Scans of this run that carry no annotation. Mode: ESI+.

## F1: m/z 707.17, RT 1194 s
707.1652	100
559.3259	1
467.2015	2
449.7324	1
447.3694	1
432.0892	1
403.3562	1
361.0241	1
359.2135	1
358.0687	1
357.0669	1
356.0681	1
261.1285	1
73.0289	3

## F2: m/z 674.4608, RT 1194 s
528.3015	14
527.2981	39
489.2466	10
472.2387	10
471.2356	38
434.1873	10
433.1837	37
416.1769	12
415.1732	53
379.2467	8
324.1872	18
323.1837	100
268.1246	13
267.1214	87

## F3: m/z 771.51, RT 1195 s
771.5048	2
599.5015	3
578.5200	4
577.5167	8
467.2029	29
243.9406	5
226.9505	13
196.0061	2
195.0022	100
158.9633	2
107.9667	3

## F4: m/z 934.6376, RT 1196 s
731.4132	19
675.3500	20
619.2871	24
583.3608	12
581.2355	27
564.2278	11
563.2252	38
528.3018	26
527.2982	83
472.2391	18
471.2357	73
416.1766	20
415.1734	100
259.1682	12

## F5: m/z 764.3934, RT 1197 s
681.4219	4
680.4185	48
679.4147	100
591.5303	2
467.2036	5
107.9667	3
101.0710	14
59.0609	4

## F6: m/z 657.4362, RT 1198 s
528.3013	11
527.2975	28
472.2382	8
471.2354	28
433.1832	11
416.1763	11
415.1729	47
324.1871	19
323.1836	96
268.1247	14
267.1213	100
260.1712	7
259.1679	20
219.1732	5

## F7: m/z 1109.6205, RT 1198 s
1109.6184	100
1107.6090	3
941.5971	7
940.5949	37
939.5912	46
938.5780	2
857.4123	6
832.3969	6
831.3949	17
680.4185	3
679.4169	6
467.2026	8
226.9508	2
92.0396	2

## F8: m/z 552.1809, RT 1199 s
550.6260	42
550.3774	3
509.3135	3
469.2026	6
468.2058	28
467.2028	100
355.0778	12
311.0886	4
243.9413	3
226.9503	2
158.9634	3
107.9667	5
89.0599	3
59.0609	3

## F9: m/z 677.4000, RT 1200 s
677.3987	100
529.3033	10
528.3005	25
472.2386	19
471.2353	9
434.1868	16
433.1844	11
416.1766	25
415.1728	16
325.1891	10
324.1869	45
323.1837	40
268.1248	27
267.1215	41

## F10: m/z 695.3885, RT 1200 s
695.3986	100
693.4803	36
641.3411	2
640.3513	31
639.3473	77
638.3300	4
637.3293	2
467.2004	6
59.0496	2

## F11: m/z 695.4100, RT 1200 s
693.4775	62
641.3522	2
640.3513	46
639.3472	100
638.3325	3
637.3300	3
473.2470	3
467.2032	15
415.1691	2
311.2915	2
107.9665	2
59.0497	3

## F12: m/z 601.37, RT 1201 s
599.4484	31
528.3024	10
527.2976	23
471.2354	21
467.2028	100
415.1732	35
324.1876	13
323.1837	83
268.1245	12
267.1215	95
243.9406	23
226.9507	22
158.9632	11
107.9667	18

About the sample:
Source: Nostoc punctiforme
Mass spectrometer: Q Exactive
Study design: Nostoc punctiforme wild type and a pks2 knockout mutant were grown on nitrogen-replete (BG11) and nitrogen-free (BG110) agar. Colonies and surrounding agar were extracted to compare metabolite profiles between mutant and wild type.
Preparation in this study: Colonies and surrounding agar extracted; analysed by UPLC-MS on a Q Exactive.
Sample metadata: genotype: wild type; extract: colony and surrounding agar; strain: ATCC 29133 (PCC 73102)
Project: Nostoc punctiforme ATCC 29133
Accession: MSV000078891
